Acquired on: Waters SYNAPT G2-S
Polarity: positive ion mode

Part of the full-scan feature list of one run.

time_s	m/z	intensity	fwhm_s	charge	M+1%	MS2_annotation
826	417.0445	2.4e3	68	-	-
826	401.0711	1.9e3	120	-	-
842	162.9878	1.8e3	197	-	-
846	150.1126	1.9e3	294	-	-
859	203.1502	1.6e4	28	1	9
866	156.9621	6.2e3	204	-	-
866	417.0462	1.7e3	28	-	-
874	246.1808	4.2e4	32	1	13
874	100.0758	2.0e3	28	-	-
879	170.9777	2.6e3	221	-	-
879	266.1590	2.6e3	28	-	-
879	138.9516	2.0e3	169	-	-
882	140.9673	1.8e3	204	-	-
887	605.3067	2.6e3	20	2	76
890	239.0011	2.1e3	164	-	-
890	180.9984	1.9e3	233	-	-
894	374.9985	1.7e3	181	-	-
899	205.0344	3.2e3	229	-	-
907	357.2483	2.2e3	45	1	22
907	359.0245	1.8e3	156	1	29
910	281.0486	1.4e4	279	-	-
919	832.2368	5.6e4	28	1	79
930	282.0505	3.0e3	158	-	-
935	283.0475	2.0e3	85	1	24
939	341.0170	5.2e3	195	-	-
939	789.6284	1.9e3	20	1	57
943	815.6490	2.4e3	25	1	73
943	794.7175	2.4e3	28	1	64
943	820.7327	2.0e3	28	1	44
943	789.6376	1.9e3	33	1	58
943	809.7359	1.8e3	24	-	-
947	355.0690	1.2e4	232	1	34
947	415.0353	6.3e3	224	-	-
947	266.9988	3.6e3	105	-	-
947	808.7338	3.1e3	28	1	18
947	207.0323	2.6e3	186	-	-
947	829.6637	2.6e3	24	1	38
947	841.6616	2.5e3	25	1	55
947	342.0166	2.4e3	97	-	-
947	834.7486	2.2e3	25	1	85
947	768.7040	1.8e3	33	1	57
950	796.7349	5.0e3	28	1	58	TG 46:0, C49H94O6 [M+NH4]+
950	822.7492	4.4e3	33	1	66
950	817.6641	4.0e3	37	1	49
950	848.7654	3.7e3	28	1	70
950	782.7169	2.8e3	28	1	43
950	803.6518	2.5e3	28	1	61
955	831.6792	4.4e3	28	1	30
955	843.6813	4.0e3	32	1	60
955	837.7660	3.2e3	28	1	55
955	836.7633	2.9e3	37	-	-
955	832.6810	1.7e3	40	1	46
959	845.6947	4.7e3	32	1	60
959	810.7485	4.7e3	28	1	50
959	429.0870	2.2e3	214	-	-
963	824.7649	6.3e3	28	1	49
963	326.9652	4.0e3	110	1	33
963	416.0357	2.4e3	177	-	-
963	268.9778	2.1e3	113	-	-
967	357.0668	2.9e3	190	-	-
972	838.7783	2.8e3	40	1	53
972	209.1650	2.4e3	192	-	-
975	297.0452	2.2e3	179	-	-
979	357.0115	2.3e3	145	-	-
979	538.1615	2.2e3	202	1	32
992	551.6301	2.8e3	94	1	15
1004	537.1638	3.1e3	244	1	27
1007	550.6265	5.9e3	130	-	-
1015	536.1630	5.9e3	244	-	-
1015	310.2004	2.0e3	204	-	-
1020	610.1817	2.4e4	255	-	-
1020	763.2145	2.9e3	182	1	36
1029	684.1999	5.5e4	251	-	-
1029	758.2184	5.3e4	279	-	-
1032	612.1804	1.1e4	240	1	43
1036	689.1973	2.0e3	118	-	-
1052	759.2190	3.8e4	284	-	-
1052	686.1989	2.6e4	264	-	-
1057	685.2006	3.6e4	247	-	-
1057	760.2171	3.2e4	279	1	46
1057	611.1823	1.5e4	247	-	-
1069	308.1848	2.2e3	234	-	-
1069	614.1798	2.0e3	154	-	-
1081	687.1988	1.2e4	252	1	48
1114	722.5060	2.7e3	292	-	-
1157	725.2255	1.9e3	40	-	-
1186	751.2292	3.1e3	453	-	-
1222	726.2269	1.9e3	175	-	-
1234	727.2261	1.8e3	113	-	-
1380	612.1821	3.2e3	52	-	-
